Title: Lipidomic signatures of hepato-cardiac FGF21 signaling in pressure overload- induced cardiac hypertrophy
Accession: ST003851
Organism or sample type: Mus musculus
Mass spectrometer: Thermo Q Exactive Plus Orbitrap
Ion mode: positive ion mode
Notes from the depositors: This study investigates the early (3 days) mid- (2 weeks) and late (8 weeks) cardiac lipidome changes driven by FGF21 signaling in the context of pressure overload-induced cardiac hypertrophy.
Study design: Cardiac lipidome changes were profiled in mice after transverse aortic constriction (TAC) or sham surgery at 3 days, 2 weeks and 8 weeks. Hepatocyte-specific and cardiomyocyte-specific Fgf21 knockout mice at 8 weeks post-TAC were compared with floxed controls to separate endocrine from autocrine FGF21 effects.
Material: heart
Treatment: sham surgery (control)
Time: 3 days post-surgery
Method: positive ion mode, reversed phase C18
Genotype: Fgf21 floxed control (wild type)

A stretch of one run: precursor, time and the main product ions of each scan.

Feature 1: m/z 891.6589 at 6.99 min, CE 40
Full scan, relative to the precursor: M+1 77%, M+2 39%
mz,intensity
67.0550,34
79.0548,33
91.0548,32
102.1281,999
184.0726,31
649.5188,387

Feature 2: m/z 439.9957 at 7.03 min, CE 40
mz,intensity
57.0708,596
75.8811,346
81.0705,671
84.0813,999
89.0600,332
102.0916,639
123.1172,521
133.0861,465
145.0493,658
202.1071,639
202.1438,280
283.1754,405
311.2953,402
326.2703,632
326.7684,457

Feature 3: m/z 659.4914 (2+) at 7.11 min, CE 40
mz,intensity
95.0860,27
99.0440,27
99.2320,23
102.0916,213
123.1168,105
145.0491,121
184.1697,76
202.1070,276
284.1840,36
311.2939,144
313.2740,45
314.2769,67
367.2543,25
368.3511,207
407.0250,25
624.5081,28
659.4912,999
868.5538,46

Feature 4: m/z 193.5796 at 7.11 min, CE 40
mz,intensity
58.0658,373
135.0437,999
152.0701,186
156.8861,192

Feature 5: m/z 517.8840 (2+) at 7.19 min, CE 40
mz,intensity
73.0289,473
81.0703,364
84.0813,359
88.1125,145
95.0857,95
102.0915,322
123.1168,317
130.0862,999
135.7309,82
145.0498,107
202.1077,245
283.2628,329
340.3204,362
445.5114,82
517.8842,855
613.3672,81
823.5988,184
1007.6746,110

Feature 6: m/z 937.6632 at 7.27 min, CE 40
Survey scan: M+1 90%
mz,intensity
88.1126,999
184.0732,68

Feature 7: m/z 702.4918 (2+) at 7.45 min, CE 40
mz,intensity
99.0445,96
102.0917,215
115.0391,63
123.1169,199
145.0492,108
159.0647,96
202.1071,202
216.1226,209
283.2625,260
284.1857,47
285.1797,64
298.2011,44
340.3201,263
595.4316,87
595.9318,39
702.4915,999
982.5731,52
1106.7645,48

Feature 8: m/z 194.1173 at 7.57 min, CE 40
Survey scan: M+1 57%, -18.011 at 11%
mz,intensity
58.0660,246
89.9646,31
107.0492,110
117.0055,32
133.0646,46
134.0963,36
135.0440,827
148.1115,35
149.0590,47
152.0709,42
194.1171,999

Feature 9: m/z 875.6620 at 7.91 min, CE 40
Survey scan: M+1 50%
mz,intensity
67.0549,50
81.0705,32
91.0548,37
102.1280,999
184.0729,35
385.2732,255
390.2753,72

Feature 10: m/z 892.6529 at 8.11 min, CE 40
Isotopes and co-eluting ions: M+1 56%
mz,intensity
71.0738,33
86.0970,300
124.9999,200
184.0732,999
834.5994,117

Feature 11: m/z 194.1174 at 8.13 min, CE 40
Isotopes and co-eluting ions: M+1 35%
mz,intensity
58.0660,181
107.0495,137
135.0440,785
148.1115,26
149.0599,38
176.1067,51
194.1172,999

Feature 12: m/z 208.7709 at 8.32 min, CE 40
mz,intensity
50.9535,933
53.1017,913
59.0497,959
98.5595,979
112.5282,999

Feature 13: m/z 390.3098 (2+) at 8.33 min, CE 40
mz,intensity
56.1149,110
57.0706,118
73.0291,489
81.0704,289
84.0813,186
102.0916,270
123.1166,331
124.1684,97
130.0863,999
260.0619,113
311.2941,377
368.3503,441
390.3102,997
432.9816,93
568.0341,103
568.4510,231
620.0228,99
660.8788,105

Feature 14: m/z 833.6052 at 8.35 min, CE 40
mz,intensity
94.9858,376
154.1366,332
184.0734,999
663.6876,406
757.6648,398

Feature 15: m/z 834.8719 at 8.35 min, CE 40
mz,intensity
60.0816,49
71.0737,37
86.0969,282
98.9845,38
124.9998,194
184.0730,999

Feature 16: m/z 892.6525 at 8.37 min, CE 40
mz,intensity
71.0736,31
86.0969,284
98.9846,40
124.9998,214
184.0730,999
834.5984,118

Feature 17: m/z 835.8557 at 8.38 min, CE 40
mz,intensity
60.0816,47
71.0737,34
86.0969,251
98.9845,39
124.9998,191
184.0730,999
185.0765,115

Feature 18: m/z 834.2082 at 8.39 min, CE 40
mz,intensity
60.0816,45
71.0736,32
86.0969,241
98.9845,36
124.9998,176
184.0730,999

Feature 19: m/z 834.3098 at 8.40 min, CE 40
mz,intensity
60.0816,48
71.0736,35
86.0969,255
98.9845,35
124.9997,176
184.0729,999

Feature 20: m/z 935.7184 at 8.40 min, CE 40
mz,intensity
70.0882,36
71.0735,56
86.0970,320
124.9914,43
124.9996,251
127.1483,48
144.0560,44
184.0729,999
395.1303,50
412.0656,50
441.3042,47
676.3683,50
834.5933,178

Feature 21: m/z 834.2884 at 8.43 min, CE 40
mz,intensity
60.0816,49
71.0736,38
86.0970,259
98.9845,38
124.9999,187
184.0731,999

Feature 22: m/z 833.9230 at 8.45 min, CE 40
mz,intensity
60.0816,40
86.0969,206
124.9998,138
184.0730,999

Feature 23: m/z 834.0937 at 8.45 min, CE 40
mz,intensity
60.0816,49
71.0736,36
86.0970,272
98.9845,42
124.9998,204
184.0730,999

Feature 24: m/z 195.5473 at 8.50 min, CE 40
mz,intensity
51.0156,311
89.0600,999
95.0495,306

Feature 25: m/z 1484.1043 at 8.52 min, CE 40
mz,intensity
124.9998,225
184.0730,999
734.5687,399

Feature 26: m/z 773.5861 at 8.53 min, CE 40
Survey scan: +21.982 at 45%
mz,intensity
60.0816,47
86.0969,263
87.1003,44
98.9846,33
124.9998,187
184.0730,999
185.0764,125

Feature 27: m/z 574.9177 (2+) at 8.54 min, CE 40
mz,intensity
81.0705,211
84.0814,267
95.0861,89
99.0445,134
102.0916,385
115.0392,96
123.1169,280
145.0496,81
159.0650,171
202.1071,188
216.1223,343
311.2933,281
368.3516,283
467.8561,202
468.3594,60
574.9179,999
699.4067,71
851.6286,62

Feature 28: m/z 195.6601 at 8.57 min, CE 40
mz,intensity
109.8849,903
128.0177,999
175.1835,793
176.0908,861

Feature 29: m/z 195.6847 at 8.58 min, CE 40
mz,intensity
63.7679,271
68.1353,314
68.7649,999
71.9089,300
107.5877,330

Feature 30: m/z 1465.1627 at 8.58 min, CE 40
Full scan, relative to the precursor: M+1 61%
mz,intensity
124.9998,185
184.0730,999
731.6052,81
734.5689,121
917.6305,30
1465.1597,88
